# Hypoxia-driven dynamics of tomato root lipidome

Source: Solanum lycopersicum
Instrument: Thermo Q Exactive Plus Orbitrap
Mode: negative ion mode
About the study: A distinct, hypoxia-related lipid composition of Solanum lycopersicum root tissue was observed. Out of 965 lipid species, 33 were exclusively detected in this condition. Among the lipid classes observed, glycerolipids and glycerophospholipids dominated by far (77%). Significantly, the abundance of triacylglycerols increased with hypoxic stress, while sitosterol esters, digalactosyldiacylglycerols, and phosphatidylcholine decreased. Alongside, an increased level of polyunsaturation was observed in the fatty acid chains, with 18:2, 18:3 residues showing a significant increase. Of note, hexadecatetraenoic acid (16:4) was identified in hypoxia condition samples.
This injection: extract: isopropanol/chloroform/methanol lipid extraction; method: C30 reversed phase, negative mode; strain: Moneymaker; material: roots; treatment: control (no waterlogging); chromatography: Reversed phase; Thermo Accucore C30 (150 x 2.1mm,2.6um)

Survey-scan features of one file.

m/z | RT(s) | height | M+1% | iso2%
206.9721 | 859 | 6.5e4 | - | -
180.9725 | 859 | 5.7e4 | - | -
117.9273 | 861 | 5.2e5 | 8 | 5
117.9350 | 861 | 5.2e5 | - | -
156.9800 | 861 | 5.0e5 | 4 | 12
145.9225 | 861 | 4.6e5 | 10 | -
113.9249 | 861 | 3.4e5 | - | -
717.4717 | 861 | 3.0e5 | - | -
160.9728 | 861 | 2.8e5 | - | -
113.0230 | 861 | 2.4e5 | - | -
114.9327 | 861 | 2.2e5 | - | -
101.9323 | 861 | 2.2e5 | - | -
697.4817 | 861 | 1.8e5 | 35 | 16
258.9008 | 861 | 1.8e5 | - | -
580.4946 | 861 | 1.3e5 | 32 | -
226.9781 | 861 | 1.2e5 | - | -
114.9885 | 861 | 1.1e5 | - | -
200.8583 | 861 | 9.9e4 | - | -
131.9144 | 861 | 9.0e4 | - | -
162.8924 | 861 | 8.3e4 | - | -
341.8574 | 861 | 7.3e4 | - | -
437.2059 | 861 | 6.6e4 | - | -
342.8548 | 861 | 6.6e4 | - | -
118.9351 | 861 | 6.4e4 | - | -
158.9674 | 861 | 6.1e4 | - | -
160.8916 | 861 | 5.9e4 | - | -
407.1689 | 861 | 5.7e4 | - | -
159.0396 | 861 | 5.6e4 | - | -
113.9875 | 862 | 5.2e5 | - | -
212.9103 | 862 | 3.8e5 | - | -
189.9204 | 862 | 2.8e5 | - | -
142.9278 | 862 | 2.1e5 | - | -
138.0185 | 862 | 2.1e5 | - | -
112.9883 | 862 | 1.9e5 | - | -
145.9301 | 862 | 1.6e5 | - | -
130.9277 | 862 | 1.6e5 | - | -
742.5395 | 862 | 1.4e5 | 42 | -
643.1786 | 862 | 1.1e5 | 53 | -
861.5505 | 862 | 1.1e5 | 53 | 17
597.1888 | 862 | 9.9e4 | 39 | -
127.0388 | 862 | 9.4e4 | - | -
173.9253 | 862 | 8.0e4 | - | -
112.9895 | 862 | 7.5e4 | - | -
669.4504 | 862 | 7.1e4 | - | -
160.9173 | 862 | 6.6e4 | - | -
712.4830 | 862 | 6.4e4 | 58 | -
662.5007 | 862 | 6.1e4 | 39 | -
101.9227 | 862 | 6.0e4 | - | -
156.8938 | 862 | 5.9e4 | - | -
115.9236 | 862 | 5.8e4 | - | -
159.8929 | 862 | 5.3e4 | - | -
807.5301 | 864 | 1.6e5 | 39 | 15
103.0386 | 864 | 1.5e5 | - | -
796.5982 | 864 | 8.9e4 | - | -
676.4928 | 864 | 7.6e4 | - | -
598.5052 | 869 | 1.1e5 | 45 | -
455.3743 | 869 | 9.4e4 | 32 | -
116.9198 | 870 | 4.5e5 | - | -
136.8905 | 870 | 6.6e4 | - | -
112.9977 | 870 | 6.8e4 | - | -
220.8770 | 871 | 1.5e5 | - | -
855.5953 | 871 | 9.7e4 | 23 | -
782.4966 | 871 | 6.0e4 | 51 | -
111.0074 | 871 | 5.8e4 | - | -
134.8934 | 872 | 2.0e5 | - | -
219.8782 | 872 | 1.7e5 | - | -
781.5723 | 872 | 7.5e4 | 37 | -
713.8743 | 872 | 7.3e4 | - | -
715.1278 | 873 | 9.5e4 | - | -
188.8869 | 873 | 6.5e4 | - | -
854.5923 | 874 | 1.9e5 | - | -
863.4376 | 874 | 1.4e5 | - | -
713.8868 | 875 | 1.0e5 | - | -
221.8783 | 875 | 9.8e4 | - | -
216.8791 | 876 | 1.3e5 | - | -
218.8774 | 876 | 8.3e4 | - | -
715.1153 | 876 | 7.5e4 | 145 | -
178.6283 | 876 | 6.8e4 | - | -
187.8880 | 876 | 6.6e4 | - | -
864.4397 | 876 | 9.6e4 | 31 | -
814.4339 | 877 | 2.2e5 | 54 | 21
190.8876 | 877 | 9.9e4 | - | -
224.8798 | 877 | 9.3e4 | - | -
862.4390 | 877 | 8.6e4 | - | -
313.0788 | 877 | 5.6e4 | - | -
165.0399 | 878 | 1.1e5 | - | -
112.9978 | 878 | 6.6e4 | - | -
239.0595 | 878 | 6.5e4 | - | -
778.5615 | 881 | 8.2e4 | 45 | -
773.5343 | 886 | 2.2e5 | 48 | -
965.5062 | 886 | 5.8e4 | 72 | -
127.0388 | 887 | 8.5e4 | - | -
129.0181 | 888 | 1.8e5 | - | -
702.5082 | 888 | 8.4e4 | - | -
781.5469 | 889 | 7.5e4 | 59 | -
800.5453 | 890 | 3.2e5 | 57 | -
248.9603 | 892 | 5.7e4 | - | -
811.5581 | 893 | 1.2e5 | 37 | -
854.5924 | 893 | 7.0e4 | 69 | -
112.9977 | 893 | 6.9e4 | - | -
113.0242 | 893 | 5.3e4 | - | -
127.0387 | 895 | 9.3e4 | - | -
894.6230 | 895 | 5.6e4 | 53 | -
849.5500 | 897 | 4.1e5 | 57 | 14
987.6262 | 897 | 2.3e5 | 54 | 15
804.5761 | 897 | 9.3e4 | 53 | -
113.0230 | 898 | 2.0e5 | - | -
112.9462 | 898 | 7.6e4 | - | -
112.9801 | 899 | 1.4e5 | - | -
708.5459 | 902 | 1.8e5 | - | -
342.8550 | 903 | 1.1e5 | - | -
443.3531 | 903 | 7.9e4 | 27 | -
687.4883 | 903 | 7.2e4 | - | -
115.9151 | 903 | 5.4e4 | - | -
837.5739 | 904 | 1.7e5 | 50 | 15
158.9671 | 904 | 8.2e4 | - | -
112.9977 | 904 | 7.5e4 | - | -
614.5366 | 904 | 7.2e4 | 32 | -
113.0243 | 904 | 6.4e4 | - | -
113.9249 | 907 | 4.7e5 | - | -
130.9277 | 907 | 1.7e5 | - | -
127.0387 | 907 | 9.0e4 | - | -
799.5580 | 907 | 6.5e4 | - | -
669.4502 | 907 | 5.6e4 | - | -
113.0230 | 909 | 2.1e5 | - | -
226.9781 | 909 | 1.5e5 | - | -
551.1988 | 909 | 1.2e5 | 40 | -
206.9722 | 909 | 9.5e4 | - | -
341.8573 | 909 | 9.4e4 | - | -
160.9345 | 909 | 8.0e4 | - | -
336.8557 | 909 | 7.9e4 | - | -
115.9150 | 909 | 7.8e4 | - | -
697.4816 | 909 | 7.2e4 | - | -
180.9726 | 909 | 6.6e4 | - | -
115.9594 | 909 | 6.4e4 | - | -
159.0387 | 909 | 6.3e4 | - | -
258.9008 | 911 | 3.6e5 | - | -
643.1787 | 911 | 2.3e5 | 58 | 21
597.1888 | 911 | 2.1e5 | 38 | -
200.8582 | 911 | 2.0e5 | - | -
112.9802 | 911 | 1.7e5 | - | -
437.2058 | 911 | 1.1e5 | 30 | -
259.9008 | 911 | 1.0e5 | - | -
199.8504 | 911 | 9.8e4 | - | -
731.4873 | 911 | 7.8e4 | - | -
695.4663 | 911 | 6.9e4 | 55 | -
118.9315 | 911 | 6.9e4 | - | -
975.6262 | 911 | 6.7e4 | 60 | -
407.1688 | 911 | 6.5e4 | - | -
201.8584 | 911 | 6.5e4 | - | -
330.8570 | 911 | 6.0e4 | - | -
115.9228 | 911 | 5.8e4 | - | -
142.9278 | 912 | 2.9e5 | - | -
303.8985 | 912 | 1.1e5 | - | -
158.9680 | 912 | 8.6e4 | - | -
115.9236 | 912 | 7.4e4 | - | -
158.9811 | 912 | 6.6e4 | - | -
726.4986 | 912 | 6.2e4 | 47 | -
333.8561 | 912 | 5.8e4 | - | -
334.8552 | 912 | 5.5e4 | - | -
127.0387 | 914 | 9.0e4 | - | -
112.9977 | 914 | 8.8e4 | - | -
159.0407 | 914 | 6.3e4 | - | -
157.9000 | 914 | 6.2e4 | - | -
612.5211 | 916 | 7.8e4 | - | -
451.4157 | 917 | 2.9e5 | 28 | -
812.5812 | 917 | 8.2e4 | 68 | -
519.4055 | 917 | 5.4e4 | - | -
773.5343 | 920 | 1.9e5 | 47 | 14
778.5605 | 920 | 1.7e5 | - | -
877.4533 | 920 | 9.9e4 | 62 | 20
828.4491 | 920 | 7.9e4 | 57 | -
876.4554 | 920 | 6.2e4 | - | -
567.3822 | 923 | 2.5e5 | 36 | 30
770.5346 | 923 | 7.1e4 | 42 | -
779.5641 | 924 | 7.7e4 | 38 | -
951.5133 | 924 | 7.2e4 | - | -
702.5084 | 926 | 2.8e5 | 43 | 12
736.4921 | 926 | 1.1e5 | 58 | -
136.8904 | 926 | 9.3e4 | - | -
952.5155 | 926 | 7.1e4 | - | -
954.6595 | 927 | 4.8e5 | 63 | 20
134.8934 | 927 | 2.8e5 | - | -
766.5398 | 927 | 1.3e5 | 46 | -
937.6111 | 927 | 1.1e5 | 45 | -
582.5106 | 927 | 8.9e4 | 37 | -
761.5341 | 929 | 2.9e5 | 49 | 14
199.8503 | 929 | 8.6e4 | 23 | -
303.8985 | 929 | 7.8e4 | - | -
259.9007 | 929 | 7.0e4 | - | -
158.9814 | 929 | 6.1e4 | - | -
336.8557 | 929 | 6.0e4 | - | -
113.9249 | 930 | 4.5e5 | - | -
112.9803 | 930 | 1.9e5 | - | -
913.5353 | 930 | 7.9e4 | 75 | -
497.4212 | 930 | 6.2e4 | - | -
832.5993 | 930 | 6.1e4 | - | -
411.3845 | 932 | 4.7e5 | 31 | -
113.0235 | 932 | 2.5e5 | - | -
867.5450 | 932 | 1.2e5 | 48 | -
